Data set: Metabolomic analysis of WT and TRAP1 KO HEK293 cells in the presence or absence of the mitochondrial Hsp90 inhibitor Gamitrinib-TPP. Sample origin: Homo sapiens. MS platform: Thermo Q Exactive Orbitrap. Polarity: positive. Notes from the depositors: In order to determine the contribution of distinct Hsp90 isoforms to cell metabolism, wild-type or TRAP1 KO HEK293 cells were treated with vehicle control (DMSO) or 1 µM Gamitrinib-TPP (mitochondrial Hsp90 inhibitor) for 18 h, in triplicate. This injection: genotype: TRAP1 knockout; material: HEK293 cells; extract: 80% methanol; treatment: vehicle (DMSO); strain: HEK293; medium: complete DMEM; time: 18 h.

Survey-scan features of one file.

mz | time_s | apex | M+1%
156.083 | 718 | 1.9e4 | -
653.210 | 718 | 1.8e4 | -
153.102 | 718 | 1.7e4 | -
297.968 | 718 | 1.7e4 | -
522.203 | 718 | 1.6e4 | -
328.125 | 718 | 1.5e4 | -
199.990 | 720 | 7.7e4 | -
164.055 | 720 | 6.6e4 | -
329.008 | 720 | 6.2e4 | -
393.297 | 720 | 5.0e4 | -
158.081 | 720 | 4.3e4 | -
235.080 | 720 | 4.1e4 | -
347.121 | 720 | 2.5e4 | -
508.100 | 720 | 2.1e4 | -
147.169 | 720 | 2.0e4 | -
279.155 | 720 | 1.8e4 | -
391.102 | 720 | 1.7e4 | -
249.054 | 720 | 1.7e4 | -
256.175 | 720 | 1.6e4 | -
87.055 | 720 | 1.6e4 | -
292.102 | 721 | 2.5e5 | 13
228.027 | 721 | 2.2e5 | -
190.071 | 721 | 1.9e5 | 10
285.069 | 721 | 1.3e5 | -
275.052 | 721 | 1.2e5 | -
219.097 | 721 | 1.0e5 | -
249.108 | 721 | 9.4e4 | -
234.035 | 721 | 7.4e4 | -
218.125 | 721 | 2.9e4 | -
271.090 | 721 | 2.5e4 | -
301.043 | 721 | 2.5e4 | -
117.102 | 721 | 2.2e4 | -
235.967 | 721 | 2.1e4 | -
186.112 | 721 | 2.0e4 | -
156.070 | 721 | 2.0e4 | -
133.097 | 721 | 1.8e4 | -
156.071 | 721 | 1.5e4 | -
204.087 | 722 | 9.7e4 | -
514.108 | 722 | 4.4e4 | -
219.027 | 722 | 3.2e4 | -
178.059 | 722 | 2.9e4 | -
236.073 | 722 | 2.6e4 | -
241.079 | 722 | 2.5e4 | -
193.002 | 722 | 2.4e4 | -
403.014 | 722 | 2.0e4 | -
317.132 | 722 | 1.9e4 | -
173.165 | 722 | 1.6e4 | -
332.095 | 723 | 2.6e5 | 12
271.104 | 723 | 2.2e5 | 11
263.087 | 723 | 7.9e4 | -
147.113 | 723 | 4.9e4 | -
106.046 | 723 | 3.7e4 | -
264.014 | 723 | 3.3e4 | -
281.030 | 723 | 3.0e4 | -
320.065 | 723 | 3.0e4 | -
185.032 | 723 | 2.2e4 | -
129.139 | 723 | 2.2e4 | -
156.083 | 723 | 2.1e4 | -
174.112 | 723 | 1.9e4 | -
154.123 | 723 | 1.7e4 | -
394.301 | 723 | 1.7e4 | -
228.037 | 725 | 6.6e4 | -
193.095 | 725 | 5.7e4 | -
324.045 | 725 | 4.3e4 | -
383.116 | 725 | 4.2e4 | -
354.077 | 725 | 3.1e4 | -
319.016 | 725 | 2.5e4 | -
209.069 | 725 | 2.2e4 | -
288.058 | 725 | 2.1e4 | -
159.169 | 725 | 1.9e4 | -
142.948 | 726 | 4.9e4 | -
406.985 | 726 | 2.7e4 | -
263.061 | 726 | 2.5e4 | -
290.084 | 726 | 2.1e4 | -
285.996 | 726 | 1.9e4 | -
190.118 | 726 | 1.7e4 | -
527.158 | 726 | 1.5e4 | -
80.948 | 727 | 5.3e4 | -
164.930 | 727 | 3.0e4 | -
222.005 | 727 | 3.0e4 | -
302.063 | 727 | 2.2e4 | -
82.945 | 727 | 1.9e4 | -
452.881 | 727 | 1.9e4 | -
266.173 | 727 | 1.8e4 | -
183.975 | 727 | 1.7e4 | -
251.031 | 727 | 1.7e4 | -
104.992 | 729 | 7.9e4 | -
351.187 | 729 | 2.2e4 | -
168.946 | 729 | 2.1e4 | -
186.995 | 729 | 1.8e4 | -
232.140 | 730 | 1.6e5 | 10
144.928 | 730 | 5.6e4 | -
322.910 | 730 | 5.1e4 | -
204.134 | 730 | 4.2e4 | -
284.085 | 730 | 2.9e4 | -
146.019 | 730 | 2.5e4 | -
220.925 | 730 | 2.3e4 | -
400.887 | 730 | 2.2e4 | -
321.914 | 730 | 1.7e4 | -
278.903 | 730 | 1.6e4 | -
260.053 | 731 | 4.6e4 | -
120.056 | 731 | 3.2e4 | -
378.069 | 731 | 2.4e4 | -
294.962 | 731 | 2.1e4 | -
238.967 | 731 | 1.9e4 | -
216.985 | 732 | 9.2e4 | -
298.101 | 732 | 5.0e4 | -
294.090 | 732 | 2.1e4 | -
282.035 | 732 | 2.0e4 | -
298.976 | 732 | 1.8e4 | -
232.959 | 732 | 1.7e4 | -
250.998 | 732 | 1.6e4 | -
299.960 | 732 | 1.6e4 | -
242.001 | 734 | 1.2e5 | -
290.146 | 734 | 7.8e4 | -
195.003 | 734 | 6.8e4 | -
403.085 | 734 | 5.0e4 | -
277.139 | 734 | 4.0e4 | -
268.103 | 734 | 3.2e4 | -
277.046 | 734 | 3.1e4 | -
257.975 | 734 | 2.7e4 | -
176.067 | 734 | 2.2e4 | -
272.980 | 734 | 2.1e4 | -
277.978 | 734 | 2.1e4 | -
261.051 | 734 | 2.0e4 | -
173.021 | 735 | 2.2e5 | -
235.993 | 735 | 1.6e5 | -
417.049 | 735 | 1.0e5 | -
381.103 | 735 | 8.1e4 | -
395.067 | 735 | 8.0e4 | -
289.079 | 735 | 7.1e4 | -
239.069 | 735 | 6.5e4 | -
227.064 | 735 | 4.1e4 | -
392.032 | 735 | 3.4e4 | -
302.080 | 735 | 2.1e4 | -
433.024 | 735 | 1.6e4 | -
164.008 | 735 | 1.6e4 | -
214.011 | 736 | 1.4e5 | -
255.064 | 736 | 1.1e5 | -
304.161 | 736 | 9.5e4 | -
231.041 | 736 | 2.5e4 | -
261.030 | 738 | 2.2e5 | -
209.059 | 738 | 1.4e5 | -
267.038 | 738 | 8.3e4 | -
187.071 | 738 | 6.8e4 | -
373.085 | 738 | 6.1e4 | -
191.066 | 738 | 6.1e4 | -
262.139 | 738 | 5.3e4 | -
453.037 | 738 | 5.0e4 | -
247.140 | 738 | 3.1e4 | -
219.134 | 738 | 3.0e4 | -
152.022 | 738 | 2.4e4 | -
541.108 | 738 | 2.3e4 | -
263.028 | 738 | 2.0e4 | -
428.021 | 738 | 1.8e4 | -
269.074 | 738 | 1.6e4 | -
125.096 | 738 | 1.5e4 | -
431.055 | 739 | 1.5e5 | -
312.002 | 739 | 1.3e5 | -
417.090 | 739 | 4.6e4 | -
267.097 | 739 | 4.6e4 | -
239.063 | 739 | 4.3e4 | -
478.074 | 739 | 3.8e4 | -
406.038 | 739 | 3.5e4 | -
274.274 | 739 | 2.2e4 | -
129.054 | 739 | 2.0e4 | -
280.102 | 739 | 1.7e4 | -
176.055 | 740 | 2.3e5 | 7
409.073 | 740 | 1.7e5 | 12
136.048 | 740 | 1.3e5 | -
505.027 | 740 | 9.9e4 | -
158.045 | 740 | 5.0e4 | -
560.079 | 740 | 2.9e4 | -
642.090 | 740 | 2.8e4 | -
227.125 | 740 | 2.4e4 | -
235.022 | 740 | 1.8e4 | -
202.107 | 740 | 1.7e4 | -
216.160 | 740 | 1.6e4 | -
456.092 | 741 | 1.4e5 | -
467.043 | 741 | 1.1e5 | -
142.026 | 741 | 8.5e4 | -
261.120 | 741 | 7.6e4 | -
223.063 | 741 | 5.3e4 | -
461.035 | 741 | 5.2e4 | -
223.083 | 741 | 3.6e4 | -
223.060 | 741 | 3.2e4 | -
315.058 | 741 | 2.7e4 | -
353.062 | 741 | 2.6e4 | -
914.195 | 741 | 2.3e4 | -
183.062 | 741 | 2.2e4 | -
249.999 | 742 | 1.8e5 | -
678.078 | 742 | 9.0e4 | -
508.100 | 742 | 7.1e4 | -
703.161 | 742 | 5.6e4 | -
224.073 | 742 | 5.1e4 | -
184.062 | 742 | 4.6e4 | -
156.138 | 742 | 4.5e4 | -
126.091 | 742 | 4.1e4 | -
667.128 | 742 | 3.9e4 | -
231.988 | 742 | 3.8e4 | -
250.092 | 742 | 3.4e4 | -
126.077 | 742 | 3.3e4 | -
72.081 | 742 | 2.6e4 | -
698.052 | 742 | 2.5e4 | -
131.118 | 742 | 2.3e4 | -
213.113 | 742 | 2.1e4 | -
159.065 | 742 | 1.9e4 | -
166.026 | 742 | 1.7e4 | -
134.027 | 744 | 2.2e5 | -
184.065 | 744 | 1.2e5 | -
519.126 | 744 | 1.1e5 | -
681.179 | 744 | 8.2e4 | -
676.070 | 744 | 5.5e4 | 42
212.023 | 744 | 5.0e4 | -
716.063 | 744 | 5.0e4 | -
889.114 | 744 | 4.8e4 | -
199.181 | 744 | 4.7e4 | -
761.614 | 744 | 4.1e4 | -
606.144 | 744 | 4.0e4 | -
856.181 | 744 | 3.6e4 | -
217.018 | 744 | 3.5e4 | -
184.087 | 744 | 3.1e4 | -
236.029 | 744 | 3.1e4 | -
927.098 | 744 | 2.2e4 | -
610.184 | 744 | 1.9e4 | -
867.132 | 745 | 2.0e5 | 17
194.032 | 745 | 1.6e5 | -
645.146 | 745 | 1.4e5 | 20
257.042 | 745 | 1.0e5 | -
275.051 | 745 | 6.8e4 | -
131.162 | 745 | 5.6e4 | -
465.110 | 745 | 5.4e4 | -
239.031 | 745 | 4.4e4 | -
337.190 | 745 | 4.4e4 | -
125.000 | 745 | 4.2e4 | -
142.086 | 745 | 4.0e4 | -
158.118 | 745 | 3.7e4 | -
167.081 | 745 | 3.3e4 | -
650.620 | 745 | 3.0e4 | -
204.123 | 745 | 2.8e4 | -
536.165 | 745 | 2.8e4 | -
320.021 | 745 | 2.7e4 | -
645.104 | 745 | 2.4e4 | -
340.028 | 746 | 1.9e5 | -
325.102 | 746 | 1.5e5 | -
184.082 | 746 | 1.2e5 | -
483.045 | 746 | 1.2e5 | 10
190.107 | 746 | 9.3e4 | -
195.123 | 746 | 7.0e4 | -
263.049 | 746 | 6.8e4 | -
122.995 | 746 | 6.4e4 | -
276.155 | 746 | 6.2e4 | -
452.133 | 746 | 5.7e4 | -
133.074 | 746 | 4.2e4 | -
343.164 | 746 | 3.4e4 | -
672.069 | 746 | 3.1e4 | -
252.144 | 746 | 2.8e4 | -
203.183 | 746 | 2.7e4 | -
70.456 | 746 | 2.7e4 | -
756.138 | 746 | 2.5e4 | -
322.016 | 746 | 2.4e4 | -
76.076 | 746 | 2.2e4 | -
109.076 | 746 | 2.1e4 | -
367.997 | 746 | 1.9e4 | -
195.016 | 747 | 2.5e5 | -
845.149 | 747 | 2.5e5 | 25
343.112 | 747 | 1.3e5 | -
258.110 | 747 | 8.8e4 | -
235.028 | 747 | 8.7e4 | -
194.085 | 747 | 8.0e4 | -
325.043 | 747 | 7.1e4 | -
185.070 | 747 | 5.5e4 | -
520.201 | 747 | 5.3e4 | -
178.053 | 747 | 5.1e4 | -
170.058 | 747 | 4.9e4 | -
165.006 | 747 | 3.9e4 | -
169.079 | 747 | 3.6e4 | -
656.597 | 747 | 3.2e4 | -
293.182 | 747 | 3.1e4 | -
167.045 | 747 | 2.8e4 | -
405.068 | 747 | 2.8e4 | -
171.138 | 747 | 2.5e4 | -
826.190 | 747 | 2.3e4 | -
720.077 | 747 | 2.1e4 | -
212.057 | 749 | 1.4e5 | -
212.026 | 749 | 7.3e4 | -
850.106 | 749 | 5.4e4 | -
441.145 | 749 | 4.2e4 | -
455.075 | 749 | 4.0e4 | -
227.060 | 749 | 4.0e4 | -
156.102 | 749 | 3.5e4 | -
872.088 | 749 | 3.4e4 | -
173.140 | 749 | 3.4e4 | -
856.139 | 749 | 3.0e4 | -
175.053 | 749 | 2.6e4 | -
400.244 | 749 | 2.5e4 | -
262.103 | 750 | 1.8e5 | 10
639.072 | 750 | 1.7e5 | 21
249.054 | 750 | 1.2e5 | -
296.097 | 750 | 8.1e4 | -
394.193 | 750 | 6.7e4 | -
136.112 | 750 | 4.5e4 | -
449.032 | 750 | 3.1e4 | -
189.123 | 750 | 3.1e4 | -
242.284 | 750 | 3.0e4 | -
151.087 | 750 | 2.9e4 | -
341.028 | 750 | 2.8e4 | -
160.043 | 750 | 2.3e4 | -
173.165 | 750 | 1.9e4 | -
520.129 | 750 | 1.8e4 | -
235.092 | 751 | 9.0e4 | -
415.149 | 751 | 5.8e4 | -
228.196 | 751 | 4.4e4 | -
273.144 | 751 | 3.6e4 | -
264.054 | 751 | 3.5e4 | -
184.048 | 751 | 3.3e4 | -
616.045 | 751 | 3.2e4 | -
278.087 | 751 | 3.1e4 | -
217.129 | 751 | 3.0e4 | -
390.348 | 751 | 2.3e4 | -
84.291 | 751 | 2.2e4 | -
253.970 | 752 | 4.3e4 | -
169.134 | 752 | 4.2e4 | -
520.253 | 752 | 4.0e4 | -
264.040 | 752 | 3.2e4 | -
228.232 | 752 | 2.3e4 | -
237.996 | 753 | 2.3e5 | -
819.124 | 753 | 2.2e5 | 28
615.154 | 753 | 1.2e5 | 26
256.007 | 753 | 8.0e4 | -
151.097 | 753 | 7.7e4 | -
335.073 | 753 | 5.5e4 | -
661.054 | 753 | 5.2e4 | -
830.155 | 753 | 3.3e4 | -
166.107 | 753 | 3.0e4 | -
471.218 | 753 | 3.0e4 | -
159.076 | 753 | 2.2e4 | -
112.087 | 753 | 2.0e4 | -
226.180 | 753 | 2.0e4 | -
233.113 | 753 | 2.0e4 | -
84.056 | 753 | 2.0e4 | -
127.112 | 753 | 1.8e4 | -
205.082 | 755 | 2.2e5 | 9
422.036 | 755 | 1.4e5 | 12
841.106 | 755 | 1.1e5 | 34
405.009 | 755 | 8.2e4 | -
241.049 | 755 | 6.7e4 | -
863.087 | 755 | 6.4e4 | -
331.147 | 755 | 4.5e4 | -
350.228 | 755 | 3.3e4 | -
596.163 | 755 | 3.2e4 | -
271.036 | 755 | 3.0e4 | -
282.100 | 755 | 2.9e4 | -
172.097 | 755 | 2.6e4 | -
182.081 | 755 | 2.5e4 | -
244.093 | 755 | 2.4e4 | -
277.989 | 755 | 2.2e4 | -
367.117 | 756 | 1.2e5 | 18
128.953 | 756 | 5.4e4 | -
472.001 | 756 | 3.7e4 | -
674.034 | 756 | 2.9e4 | -
172.153 | 756 | 2.3e4 | -
200.128 | 756 | 1.7e4 | -
174.087 | 756 | 1.6e4 | -
450.018 | 757 | 1.6e5 | 10
652.052 | 757 | 1.3e5 | 19
407.109 | 757 | 1.0e5 | -
164.930 | 757 | 6.8e4 | -
168.077 | 757 | 1.9e4 | -
499.116 | 758 | 1.3e5 | 19
247.094 | 758 | 1.0e5 | -
353.983 | 758 | 9.3e4 | -
332.001 | 758 | 6.8e4 | -
646.044 | 758 | 2.8e4 | -
153.066 | 758 | 1.8e4 | -
239.149 | 758 | 1.7e4 | -
728.047 | 760 | 3.6e4 | -
426.990 | 760 | 2.0e4 | -
706.065 | 761 | 1.2e5 | 21
233.042 | 761 | 5.4e4 | -
349.054 | 761 | 3.3e4 | -
449.953 | 761 | 2.2e4 | -
394.127 | 761 | 2.0e4 | -
140.071 | 761 | 1.8e4 | -
144.066 | 762 | 2.3e5 | -
168.065 | 762 | 1.9e5 | 8
126.055 | 762 | 1.4e5 | -
379.128 | 762 | 4.1e4 | -
213.142 | 762 | 3.8e4 | -
617.826 | 762 | 2.8e4 | -
684.255 | 762 | 2.6e4 | -
293.098 | 762 | 2.6e4 | -
182.045 | 762 | 2.5e4 | -
148.097 | 762 | 2.0e4 | -
263.028 | 762 | 1.9e4 | -
221.077 | 764 | 7.0e4 | -
551.901 | 764 | 3.6e4 | -
141.091 | 764 | 2.2e4 | -
248.087 | 765 | 1.4e5 | -
231.026 | 765 | 4.6e4 | -
